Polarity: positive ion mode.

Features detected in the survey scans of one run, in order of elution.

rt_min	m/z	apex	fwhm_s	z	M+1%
8.15	804.839	1.7e4	2	-	-
8.15	766.569	1.7e4	3	1	32
8.15	798.538	1.6e4	25	-	-
8.15	380.208	1.5e4	3	1	23
8.15	834.593	1.5e4	3	-	-
8.15	820.523	1.1e4	15	1	44
8.15	339.182	9.9e3	4	1	17
8.15	848.538	9.7e3	3	1	31
8.15	835.664	9.6e3	13	-	-
8.15	794.591	8.6e3	3	1	36
8.15	725.830	7.4e3	2	-	-
8.15	745.482	6.6e3	6	-	-
8.15	728.519	6.4e3	3	1	47
8.15	783.074	6.3e3	2	-	-
8.15	792.580	6.0e3	11	-	-
8.15	713.444	4.6e3	13	-	-
8.15	896.536	4.3e3	4	-	-
8.15	770.501	4.1e3	19	1	56
8.15	764.548	4.0e3	3	-	-
8.15	327.223	3.7e3	3	-	-
8.15	878.580	3.5e3	4	1	33
8.15	721.474	2.6e3	4	-	-
8.15	719.460	2.5e3	3	1	40
8.15	283.261	2.4e3	3	-	-
8.15	749.512	2.4e3	3	-	-
8.15	768.572	2.0e4	3	1	28
8.15	854.564	1.6e4	3	1	41
8.15	701.557	1.6e4	11	1	42
8.15	413.266	1.1e4	46	1	24
8.15	790.551	1.0e4	3	1	36
8.15	742.546	7.6e3	3	-	-
8.15	796.518	7.2e3	22	1	43
8.15	846.522	7.1e3	4	1	32
8.15	876.563	7.1e3	3	1	45
8.15	802.532	7.0e3	2	-	-
8.15	437.197	6.4e3	14	1	21
8.15	816.585	6.1e3	3	1	25
8.15	740.551	5.4e3	3	-	-
8.15	793.546	5.2e3	3	-	-
8.15	495.244	3.9e3	6	1	23
8.15	667.484	2.8e3	8	-	-
8.15	780.837	2.7e3	2	-	-
8.15	553.311	2.3e3	14	1	33
8.16	265.253	1.1e4	3	1	26
8.16	147.930	3.0e3	31	-	-
8.16	599.503	2.9e3	18	-	-
8.16	158.154	2.7e3	106	-	-
8.16	597.341	2.4e3	10	-	-
8.20	415.220	3.5e3	17	-	-
8.21	236.073	5.0e3	12	-	-
8.21	383.203	7.6e3	22	1	26
8.21	590.452	2.9e3	5	1	37
8.22	681.575	4.1e3	3	1	49
8.22	730.540	6.5e3	3	-	-
8.23	473.300	1.4e4	3	1	25
8.23	451.315	8.5e3	3	1	24
8.23	651.565	4.8e3	4	1	40
8.23	835.668	3.9e3	9	-	-
8.23	794.595	3.3e3	3	-	-
8.23	421.233	2.5e3	35	-	-
8.24	229.139	7.9e3	3	-	-
8.24	744.583	3.4e3	6	-	-
8.25	354.284	6.4e3	34	-	-
8.25	814.635	4.4e3	19	1	47
8.26	748.524	3.5e3	22	-	-
8.27	719.628	8.5e3	4	1	46
8.27	271.154	2.4e3	2	-	-
8.28	639.494	2.5e3	13	1	37
8.28	229.142	8.0e3	2	-	-
8.28	428.335	6.2e3	23	-	-
8.29	516.383	3.7e3	8	-	-
8.30	336.324	7.2e3	3	1	23
8.30	427.307	4.8e3	3	-	-
8.31	357.136	6.6e3	99	-	-
8.31	280.095	3.5e3	2	-	-
8.31	399.254	2.4e3	5	-	-
8.31	568.430	2.3e3	2	-	-
8.31	217.107	7.4e3	3	-	-
8.31	494.564	7.0e3	3	1	35
8.31	189.113	3.2e3	88	-	-
8.32	247.167	5.3e3	63	-	-
8.32	399.249	2.4e3	16	-	-
8.32	190.110	2.3e3	13	-	-
8.32	230.141	2.7e3	18	-	-
8.32	384.310	2.3e3	15	-	-
8.34	166.105	5.5e3	65	-	-
8.35	217.104	8.0e3	10	-	-
8.35	372.292	5.4e3	4	1	25
8.35	516.389	3.4e3	18	-	-
8.36	794.596	2.5e3	22	-	-
8.37	429.317	4.4e3	3	1	22
8.37	610.576	3.3e3	3	1	45
8.37	312.091	3.2e3	4	-	-
8.38	341.303	3.5e3	4	1	26
8.39	633.150	5.4e3	2	1	63
8.39	355.068	2.5e3	3	1	34
8.39	371.100	2.5e3	3	1	40
8.40	229.139	8.3e3	15	-	-
8.42	728.572	2.4e3	19	-	-
8.43	846.536	2.6e3	10	1	44
